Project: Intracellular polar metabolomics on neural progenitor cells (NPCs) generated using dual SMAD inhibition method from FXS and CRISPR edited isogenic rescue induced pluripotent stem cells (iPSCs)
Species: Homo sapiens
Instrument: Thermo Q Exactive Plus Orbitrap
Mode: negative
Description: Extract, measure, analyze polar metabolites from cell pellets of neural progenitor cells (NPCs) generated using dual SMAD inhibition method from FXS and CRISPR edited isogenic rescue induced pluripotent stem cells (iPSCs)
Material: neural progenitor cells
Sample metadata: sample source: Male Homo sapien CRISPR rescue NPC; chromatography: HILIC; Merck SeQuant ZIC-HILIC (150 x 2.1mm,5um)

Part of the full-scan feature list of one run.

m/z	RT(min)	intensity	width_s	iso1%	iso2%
78.958	11.46	4.2e6	13	-	-
117.018	11.46	2.3e6	20	6	-
422.088	11.54	1.9e6	10	16	3
174.946	11.56	3.1e6	12	-	-
78.958	11.61	4.0e6	4	-	-
134.046	11.63	8.2e6	10	-	-
106.040	11.68	7.5e6	12	5	-
107.035	11.68	4.9e6	32	-	-
174.946	11.68	3.7e6	9	-	-
145.051	11.68	1.9e6	68	-	-
83.024	11.68	1.5e6	48	-	-
122.035	11.68	1.1e6	66	-	-
136.050	11.68	8.3e5	64	-	-
78.958	11.75	3.9e6	9	-	-
78.958	11.83	3.8e6	9	-	-
579.028	11.85	1.2e7	12	18	5
248.023	11.85	1.3e6	13	11	-
204.033	11.88	1.1e6	14	-	-
94.979	11.92	1.6e7	7	-	-
134.046	11.92	8.2e6	6	-	-
106.040	11.92	6.6e6	20	-	-
161.045	11.92	5.7e6	9	-	-
107.035	11.92	4.6e6	20	5	-
118.040	11.92	1.0e6	29	-	-
148.051	11.92	9.7e5	69	-	-
157.051	11.92	8.6e5	56	-	-
521.984	11.92	8.3e5	23	-	-
174.946	11.95	4.1e6	7	-	-
134.046	12.00	8.4e6	6	-	-
125.023	12.00	2.2e6	131	-	-
94.979	12.02	1.7e7	10	-	-
161.045	12.04	5.2e6	12	-	-
254.913	12.04	1.3e6	72	-	-
174.946	12.14	5.0e6	13	-	-
314.880	12.14	1.0e6	67	-	-
76.969	12.19	4.0e6	155	-	-
234.914	12.21	3.4e6	45	-	-
252.924	12.21	2.9e6	46	-	-
312.891	12.21	2.4e6	28	-	-
330.902	12.21	1.1e6	26	-	-
135.944	12.21	1.0e6	42	-	-
94.979	12.26	1.7e7	16	-	-
134.046	12.26	7.5e6	7	-	-
134.046	12.38	8.0e6	16	-	-
161.045	12.38	5.1e6	23	-	-
76.969	12.38	4.3e6	9	-	-
145.097	12.48	8.7e5	29	8	-
320.062	12.50	8.1e7	20	12	2
94.979	12.50	1.7e7	6	-	-
110.024	12.50	4.4e6	20	6	-
216.051	12.50	2.0e6	13	10	-
159.527	12.50	1.1e6	13	16	-
641.133	12.50	9.0e5	13	26	7
302.052	12.53	4.9e7	20	12	-
240.051	12.53	1.3e7	19	11	1
284.042	12.53	1.1e6	19	12	1
94.979	12.57	1.9e7	9	-	-
76.969	12.60	4.6e6	16	-	-
441.985	12.60	1.3e6	29	15	-
134.046	12.69	8.2e6	13	-	-
161.045	12.69	5.4e6	39	-	-
107.035	12.69	4.6e6	17	-	-
94.979	12.74	1.9e7	19	-	-
78.958	12.79	2.8e6	22	-	-
76.969	12.81	4.4e6	4	-	-
76.969	12.89	4.5e6	10	-	-
76.969	13.03	4.3e6	4	-	-
173.104	13.03	3.0e6	16	7	-
131.081	13.03	8.3e5	20	-	-
134.046	13.08	8.0e6	6	-	-
174.946	13.08	4.3e6	25	-	-
174.946	13.20	4.6e6	7	-	-
76.969	13.20	4.2e6	13	-	-
134.046	13.27	7.7e6	6	-	-
194.905	13.27	9.7e5	67	-	-
78.958	13.30	2.8e6	22	-	-
161.045	13.34	5.3e6	9	-	-
134.046	13.46	8.4e6	23	-	-
449.106	13.52	1.4e6	22	18	4
112.936	13.54	2.1e6	13	-	-
94.979	13.56	1.8e7	9	-	-
161.045	13.56	5.3e6	28	-	-
78.958	13.59	2.6e6	14	-	-
76.969	13.66	4.1e6	19	-	-
174.946	13.71	5.1e6	33	-	-
78.958	13.71	2.4e6	16	-	-
312.892	13.73	3.0e6	152	-	-
294.881	13.73	8.3e5	152	-	-
252.924	13.78	3.7e6	165	-	-
330.902	13.78	1.3e6	155	-	-
94.979	13.80	1.7e7	16	-	-
134.046	13.80	7.8e6	6	-	-
134.046	13.97	7.9e6	7	-	-
78.958	13.97	2.4e6	4	-	-
174.946	14.00	5.0e6	14	-	-
234.914	14.00	4.3e6	159	-	-
76.969	14.00	4.0e6	17	-	-
161.045	14.02	5.2e6	14	-	-
78.958	14.12	2.3e6	10	-	-
174.946	14.19	4.7e6	26	-	-
76.969	14.21	3.8e6	7	-	-
134.046	14.24	8.1e6	19	-	-
94.979	14.31	1.8e7	6	-	-
161.045	14.31	5.2e6	41	-	-
76.969	14.31	4.0e6	9	-	-
94.979	14.36	1.7e7	13	-	-
78.958	14.48	2.1e6	17	-	-
94.979	14.50	1.6e7	6	-	-
76.969	14.50	3.9e6	7	-	-
94.979	14.60	1.7e7	7	-	-
137.939	14.60	1.1e6	181	-	-
135.944	14.77	2.9e6	141	-	-
154.946	14.77	1.3e6	119	-	-
154.946	14.87	1.4e6	12	-	-
94.979	14.89	1.7e7	12	-	-
125.023	14.89	2.0e6	142	-	-
78.958	14.89	1.9e6	14	-	-
94.979	14.96	1.6e7	6	-	-
78.958	15.06	1.8e6	7	-	-
94.979	15.08	1.7e7	9	-	-
154.946	15.13	1.4e6	32	-	-
78.958	15.23	1.7e6	16	-	-
134.046	15.25	8.2e6	32	-	-
161.045	15.25	5.3e6	43	-	-
94.992	15.25	1.2e6	20	-	-
94.979	15.30	1.6e7	12	-	-
94.979	15.49	1.7e7	9	-	-
94.979	15.59	1.6e7	13	-	-
76.969	15.69	3.9e6	26	-	-
78.958	15.73	1.4e6	19	-	-
161.045	15.76	5.5e6	14	-	-
94.979	15.83	1.6e7	10	-	-
134.046	16.00	8.3e6	20	-	-
94.979	16.12	1.5e7	6	-	-
94.979	16.22	1.5e7	10	-	-
134.046	16.31	8.9e6	10	-	-
